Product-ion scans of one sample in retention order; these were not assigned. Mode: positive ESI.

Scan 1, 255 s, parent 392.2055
204.0879:999 205.0907:99 287.1252:123 305.1352:55 333.1306:182

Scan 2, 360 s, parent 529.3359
138.0920:85 140.1075:364 266.1834:60 291.1837:49 309.1926:42 339.1910:47 435.2636:42 437.2773:202 438.2770:47 477.2792:63 479.2973:361 480.3022:83 495.2925:151 496.2998:77 497.3091:999 498.3109:293 499.3130:45 527.3204:64 529.3361:304

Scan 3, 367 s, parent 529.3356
138.0920:59 140.1070:401 266.1849:61 339.1931:55 437.2802:209 479.2990:281 480.3004:80 495.2910:95 496.2953:60 497.3086:999 498.3116:278 527.3199:40 529.3342:303

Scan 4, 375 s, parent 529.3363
138.0920:49 140.1068:372 266.1863:55 309.1918:41 339.1916:77 437.2762:135 479.2976:274 480.3003:92 495.2955:103 496.2988:44 497.3084:999 498.3122:265 499.3145:45 527.3181:61 529.3360:350

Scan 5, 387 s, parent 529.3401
140.1066:400 266.1862:52 291.1838:50 339.1920:64 437.2773:149 479.2992:275 480.3009:78 495.2886:86 496.2978:66 497.3084:999 498.3103:308 527.3200:82 529.3356:458

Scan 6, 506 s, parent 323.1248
130.0500:291 131.0493:203 159.0443:999 160.0476:98 176.0726:54

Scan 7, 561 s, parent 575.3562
140.1068:161 141.1133:102 279.1850:64 281.1971:154 530.3206:43 573.3414:227 575.3579:999

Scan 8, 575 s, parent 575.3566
140.1075:139 141.1122:59 281.1965:144 298.2269:30 573.3420:116 575.3563:999

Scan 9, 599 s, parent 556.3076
127.0329:95 185.0982:999 186.1057:444 187.1072:42 230.0961:640 231.0991:64 494.3077:85 512.3165:465 513.3196:127

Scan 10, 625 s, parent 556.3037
127.0328:136 185.0985:999 186.1054:400 187.1057:44 230.0953:517 231.0985:64 435.2345:64 494.3046:100 512.3178:484 513.3183:162 514.3215:64

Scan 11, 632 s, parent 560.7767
136.0761:999 215.1388:94 243.1364:95 247.1088:113 265.1196:228 358.1793:260 358.6815:106 400.7248:213 401.2265:97 405.7161:207 406.2171:125 414.7238:116 415.2249:96 465.2467:130 479.2433:225 479.7436:158 482.2543:139 531.2572:152 538.2648:120 546.7769:276 547.2805:230 560.7743:185

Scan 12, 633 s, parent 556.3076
127.0322:95 185.0983:999 186.1051:337 230.0961:326 231.0975:45 435.2349:41 494.3094:63 512.3168:486 513.3197:127 514.3162:43

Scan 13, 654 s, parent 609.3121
114.1029:29 138.0915:97 139.0940:15 140.1068:154 141.1136:119 279.1827:163 280.1840:38 281.1974:103 282.2024:17 284.1044:42 296.2078:35 298.2237:25 607.3022:356 609.3132:999

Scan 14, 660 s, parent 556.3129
127.0322:162 185.0984:999 186.1055:350 230.0952:455 231.0991:47 417.2218:44 435.2307:64 494.3057:130 512.3177:527 513.3187:169 514.3169:49

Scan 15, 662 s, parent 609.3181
114.1032:31 138.0907:35 140.1068:205 141.1136:103 279.1836:60 281.1980:180 282.2018:20 284.1048:37 298.2269:22 607.3026:150 609.3163:999

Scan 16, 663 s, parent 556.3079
127.0326:99 185.0986:999 186.1057:369 230.0964:479 231.0982:48 494.3083:75 512.3174:450 513.3190:114

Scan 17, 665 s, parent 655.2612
107.0494:69 127.0863:55 136.0765:123 159.0918:153 162.0550:117 205.0973:58 231.0770:65 244.1014:52 261.1237:68 272.1024:287 309.1238:999 310.1256:225 352.1045:97 366.1460:680 367.1491:153 422.1741:56 465.2147:254 466.2183:65 499.1724:241 500.1848:57 556.1929:84 655.2687:90

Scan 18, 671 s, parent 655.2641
107.0489:59 127.0868:54 136.0754:108 159.0912:97 162.0549:115 188.0701:45 231.0775:79 235.1447:50 272.1037:265 309.1234:999 310.1278:179 352.1033:70 366.1444:667 367.1465:125 422.1739:54 465.2148:226 466.2183:65 499.1727:254 500.1806:86 556.1938:116 575.3568:48 655.2648:62

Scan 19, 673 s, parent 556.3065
127.0323:141 145.0426:52 185.0982:999 186.1058:391 230.0957:503 231.0988:61 435.2322:65 494.3045:130 495.3084:50 512.3171:690 513.3191:233 514.3249:66

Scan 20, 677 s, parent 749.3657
593.3312:153 594.3345:46 637.3105:78 713.3889:748 714.3897:268 715.3975:50 749.3658:999

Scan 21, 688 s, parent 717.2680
138.0906:88 140.1073:247 266.1866:60 306.1927:123 308.2104:181 577.2760:57 617.2852:100 618.2889:79 619.3001:443 620.3025:136 621.2974:133 635.2972:218 636.2970:188 637.3111:999 638.3136:320 639.3167:351 640.3222:67 715.4009:50

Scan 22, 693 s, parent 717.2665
138.0918:126 140.1072:262 141.1126:60 159.1241:48 266.1868:56 306.1937:128 307.1934:42 308.2096:221 577.2829:53 617.2892:119 618.2910:83 619.2996:424 620.3024:132 621.3015:121 635.2993:262 636.2999:211 637.3107:999 638.3168:314 639.3155:358 640.3267:68

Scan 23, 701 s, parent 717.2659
138.0913:124 140.1069:242 141.1122:56 159.1237:47 264.1718:53 266.1876:54 306.1935:134 308.2104:181 577.2787:58 617.2873:125 618.2885:87 619.2994:449 620.3007:143 621.3061:109 635.2952:277 636.3027:214 637.3094:999 638.3145:278 639.3177:284 640.3194:49

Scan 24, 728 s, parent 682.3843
110.0718:999 136.0757:891 169.1333:130 263.1190:86 266.1861:91 306.1943:107 493.2854:161 502.2896:85 534.8032:173 535.3041:94 543.8063:260 544.3090:171 583.3228:113 584.1934:230 585.3419:261 586.3474:108 591.3457:93 600.3489:126 601.3401:172 603.3521:429 604.3596:122 682.3831:141

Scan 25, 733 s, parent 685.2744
162.0547:58 222.0917:262 244.0977:44 263.1185:999 264.1213:178 270.0872:52 279.0981:88 302.1145:119 303.1141:73 307.1083:379 308.1115:62 320.1399:84 352.1034:67 396.1567:489 397.1599:114 412.1401:69 419.2094:126 453.1674:141 495.2258:122 586.2045:83

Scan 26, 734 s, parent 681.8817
110.0713:177 136.0757:185 162.0550:56 222.0918:260 244.0963:47 263.1186:999 270.0893:49 279.0983:93 302.1137:131 303.1141:68 307.1081:397 320.1400:97 352.1039:70 396.1566:549 412.1402:65 419.2093:153 452.1810:45 453.1668:156 495.2259:163 543.8080:51 586.2047:108 603.3486:47

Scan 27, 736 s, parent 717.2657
138.0915:77 140.1070:288 141.1119:52 266.1865:51 306.1935:111 308.2082:211 577.2767:78 617.2859:92 618.2902:82 619.3011:547 620.3067:187 621.3024:114 635.2995:199 636.2980:149 637.3101:999 638.3147:297 639.3141:261 640.3130:49

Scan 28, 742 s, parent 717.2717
138.0916:62 140.1072:290 141.1120:43 266.1880:63 306.1927:87 308.2091:169 577.2775:73 617.2861:104 618.2881:75 619.3012:579 620.3062:194 621.3022:147 635.2972:138 636.2991:104 637.3105:999 638.3149:298 639.3149:270 640.3250:46

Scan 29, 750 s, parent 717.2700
138.0915:70 140.1074:284 141.1125:52 266.1879:65 306.1932:92 308.2090:143 577.2775:90 617.2850:119 618.2896:94 619.3008:743 620.3043:212 621.3021:139 635.2947:150 636.2999:120 637.3114:999 638.3148:302 639.3131:263

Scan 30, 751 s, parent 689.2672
138.0913:44 140.1069:41 141.1139:47 279.1824:81 281.1971:46 296.2094:127 591.3069:140 592.3127:45 593.3104:49 607.3026:569 608.3052:401 609.3119:999 610.3162:277 611.3179:194

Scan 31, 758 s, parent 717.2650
138.0917:85 140.1072:254 266.1878:56 306.1928:117 308.2086:107 577.2756:89 617.2878:140 618.2909:114 619.2993:599 620.3043:190 621.3018:121 635.2975:181 636.2999:151 637.3108:999 638.3158:281 639.3123:240

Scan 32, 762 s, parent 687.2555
138.0918:42 141.1140:47 279.1827:70 296.2085:100 607.3016:999 608.3063:314 609.3147:755 610.3195:113 611.3156:48

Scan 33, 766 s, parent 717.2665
138.0915:102 140.1072:208 141.1128:40 264.1710:42 266.1864:62 306.1927:129 308.2084:99 577.2767:83 617.2863:154 618.2886:114 619.2996:599 620.3015:178 621.3002:132 635.2966:212 636.3000:164 637.3106:999 638.3138:291 639.3106:246 715.4016:70

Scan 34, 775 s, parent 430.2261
116.0713:99 130.0980:55 158.0919:61 175.1190:999 176.1218:89 201.0986:925 202.1015:88 343.1632:85 343.6644:41 421.2132:58 430.2275:108

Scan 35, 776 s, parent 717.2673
138.0913:76 140.1069:115 264.1703:41 266.1866:118 306.1929:95 308.2083:125 577.2753:103 617.2873:118 618.2897:90 619.2996:527 620.3030:154 621.2996:112 635.2974:191 636.3012:143 637.3106:999 638.3134:309 639.3116:225 715.4062:123

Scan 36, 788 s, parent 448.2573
107.0495:718 108.0526:54 150.0914:126 164.1074:723 165.1106:79 175.1195:337 201.0986:999 202.1011:74 250.1716:82 338.7107:174 339.2127:66 428.2615:53

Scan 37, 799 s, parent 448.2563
107.0494:609 150.0917:353 164.1087:60 175.1186:368 201.0986:999 202.1001:53 289.1748:64 345.7171:72 377.7174:63

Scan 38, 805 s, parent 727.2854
130.0649:42 162.0549:69 222.0917:305 223.0949:44 263.1183:999 264.1215:161 270.0878:59 279.0980:111 302.1140:122 303.1151:79 307.1084:388 308.1111:72 320.1405:103 394.1154:64 396.1563:422 397.1597:85 419.2095:105 452.1843:51 454.1511:57 495.1766:136 495.2236:89 628.2170:56

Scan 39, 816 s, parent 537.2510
185.0975:79 323.1186:47 351.1139:71 434.1511:60 434.1866:129 436.2005:99 491.2450:88 496.3219:195 501.2297:59 519.2400:999 520.2413:296 521.2432:83

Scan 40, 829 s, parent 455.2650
107.0494:686 108.0528:46 150.0916:117 164.1074:737 165.1104:75 175.1193:354 201.0988:999 202.1015:73 257.1797:62 345.7193:159 346.2206:63

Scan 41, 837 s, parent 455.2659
107.0494:710 108.0527:55 150.0917:145 164.1073:752 165.1104:77 175.1189:362 201.0985:999 202.1018:83 257.1797:73 345.7185:169 346.2206:67

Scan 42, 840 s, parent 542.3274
127.0328:168 185.0985:341 186.1055:142 230.0986:65 421.2502:71 496.3238:41 498.3381:999 499.3406:280 500.3384:75

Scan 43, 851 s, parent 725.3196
141.1134:44 159.1244:42 182.1173:356 183.1203:52 308.1985:117 350.2208:284 351.2231:58 394.1393:47 442.2000:53 487.2466:42 585.3289:98 626.1998:112 627.3522:711 628.3539:269 629.3568:53 645.3629:999 646.3667:344 647.3707:91

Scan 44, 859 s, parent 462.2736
107.0493:683 108.0527:48 150.0915:136 164.1074:733 165.1110:74 175.1192:365 201.0988:999 202.1014:76 264.1872:72 352.7268:139 353.2287:70 442.2776:64

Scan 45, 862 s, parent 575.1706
110.0719:74 557.1536:47 573.1581:166 575.1695:999

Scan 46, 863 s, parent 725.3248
141.1137:45 159.1243:43 182.1178:327 308.1955:95 350.2192:279 351.2023:41 351.2213:62 585.3321:82 627.3539:591 628.3552:203 645.3631:999 646.3643:368 647.3620:58

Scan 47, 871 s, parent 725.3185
182.1178:351 308.1984:121 350.2198:291 351.2224:65 585.3273:77 627.3519:607 628.3542:214 645.3633:999 646.3655:317 647.3684:61

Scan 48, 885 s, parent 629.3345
100.1123:999 101.1157:56 146.1179:340 162.1046:300 164.1014:60 174.1048:51 202.0996:393 203.1392:134 204.0968:80 241.1556:55 259.1213:60 269.1505:201 285.1364:106 309.1820:311 310.1848:44 387.2074:44 404.2322:348 405.2361:78 406.2303:80 430.2484:211 431.2499:50 432.2475:56

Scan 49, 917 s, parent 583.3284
100.1125:999 101.1159:50 162.1045:303 164.1023:66 182.1180:77 241.1550:493 242.1598:52 309.1822:350 310.1842:62 402.2531:246 403.2554:59 404.2505:61

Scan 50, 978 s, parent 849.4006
134.0633:65 134.0968:114 162.0918:186 190.0868:347 281.1648:93 309.1606:999 310.1642:177 379.2838:71 401.2617:151 406.2140:110 443.2818:128 461.2947:131 470.2119:138 597.3131:79 687.4378:272 688.4388:107 751.4376:575 752.4377:245 753.4360:54 769.4492:565 770.4468:243 771.4472:58

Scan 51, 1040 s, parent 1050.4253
91.0546:89 136.0759:982 141.1027:132 151.0868:172 153.0658:130 167.0818:396 169.0972:521 179.0822:343 184.0531:999 185.0558:86 186.0498:176 197.0926:774 202.0869:103 219.1138:176 248.0928:144 302.1510:185 331.1299:536 332.1331:91 349.1397:122 408.1325:164 440.1822:98 466.1977:367

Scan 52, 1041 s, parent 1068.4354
136.0761:934 141.1024:113 151.0867:144 153.0659:114 167.0822:382 169.0975:457 179.0820:373 184.0529:999 185.0565:92 186.0501:164 197.0927:744 202.0868:92 219.1139:172 248.0930:125 302.1512:157 331.1299:514 332.1340:95 349.1402:133 390.1223:98 408.1335:156 440.1824:92 466.1998:316

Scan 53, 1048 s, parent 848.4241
107.0495:223 134.0965:999 135.1008:99 136.0762:130 150.0919:912 151.0939:100 169.0973:168 178.0869:164 179.0818:163 183.0761:90 197.0930:559 200.1047:84 206.0806:77 226.1195:160 293.1872:109 330.1819:250 332.1616:424 333.1653:79 340.1667:270 358.1766:864 359.1803:148 360.1555:169

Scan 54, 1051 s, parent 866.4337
107.0496:143 134.0968:999 135.0995:88 150.0916:841 151.0934:107 169.0977:183 179.0824:151 183.0767:78 197.0924:501 200.1031:83 226.1203:149 293.1873:119 314.1505:83 330.1823:215 332.1613:400 333.1628:74 340.1670:330 358.1768:772 359.1804:143 360.1551:151 374.1730:71 507.2628:77

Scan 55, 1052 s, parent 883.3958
107.0492:155 134.0967:934 135.0996:92 136.0760:139 150.0917:887 151.0929:94 169.0972:128 179.0819:154 183.0763:78 197.0924:421 226.1197:113 293.1864:126 314.1506:91 330.1824:205 332.1615:389 340.1670:388 358.1768:999 359.1790:197 360.1562:214 490.2339:81 507.2617:88 535.2584:85

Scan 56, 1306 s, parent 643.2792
162.0761:65 351.1339:46 561.2109:43 583.2580:130 584.2629:49 593.2425:999 594.2440:390 595.2460:48 643.2796:69

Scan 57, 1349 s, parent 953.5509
136.0762:523 155.0818:999 172.1085:537 204.1387:570 212.1043:178 240.1712:348 268.1660:488 269.1241:281 278.1134:172 289.1566:139 297.1931:200 325.1886:339 346.1783:314 354.2149:397 363.2040:156 382.2100:341 420.2233:142 517.2794:591 518.2823:159 545.2729:304 585.3448:344 630.3607:198

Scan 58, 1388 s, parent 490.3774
104.1074:539 105.1108:23 132.1022:126 178.1079:41 184.0737:182 488.3970:39 490.3763:999

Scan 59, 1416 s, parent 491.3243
104.1073:235 184.0739:999

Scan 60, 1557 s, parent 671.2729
371.1608:53 497.2232:40 579.2305:41 583.2562:98 584.2650:999 585.2681:329 586.2715:75 587.2326:143 588.2355:143 589.2397:41 611.2493:62 619.2567:72 620.2604:65 639.2484:106 640.2490:42 671.2740:264

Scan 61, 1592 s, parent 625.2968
545.2565:872 546.2595:619 547.2626:124 564.2734:45 573.2515:236 574.2547:160 591.2617:46 605.2779:999 606.2811:813 607.2838:201 623.2885:981 625.2940:206

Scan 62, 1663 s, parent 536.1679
147.0658:378 148.0667:52 149.0453:460 167.0559:213 195.1021:67 221.0850:129 223.0642:129 239.0954:109 276.2698:79 281.0519:956 282.0524:226 283.0495:92 299.0625:999 300.0632:235 301.0611:103 326.9668:131 341.0191:122 344.9769:107 359.0291:116 415.0379:382 416.0383:152 417.0360:82

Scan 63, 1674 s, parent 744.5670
184.0739:999 185.0778:56 285.2433:290 286.2507:56 309.2431:126 311.2582:169 313.2754:227 337.2758:169 338.2761:47 547.4763:210 548.4759:77 684.5807:56 685.5820:49

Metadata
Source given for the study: freshwater phytoplankton environmental sample
Instrument: impact
Study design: Phytoplankton and cyanopeptide profiles were studied in three hypertrophic fishponds sampled monthly from April to September. Plankton-net biomass extracts were analysed by LC-MS/MS and GNPS molecular networking.
Preparation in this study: Freeze-dried plankton biomass (~20 mg) ground and extracted 3x with 75% MeOH, evaporated, dissolved in DMSO (4 mg/mL). UHPLC C18 Kinetex column, water/acetonitrile with 0.1% formic acid, Bruker Impact HD ESI-QTOF MS/MS.
Setting: eutrophic fishpond
Method: C18 reversed-phase, ESI positive, Bruker Impact HD QTOF
Material: plankton net biomass from pond surface water
Extract: 75% methanol in water
Project: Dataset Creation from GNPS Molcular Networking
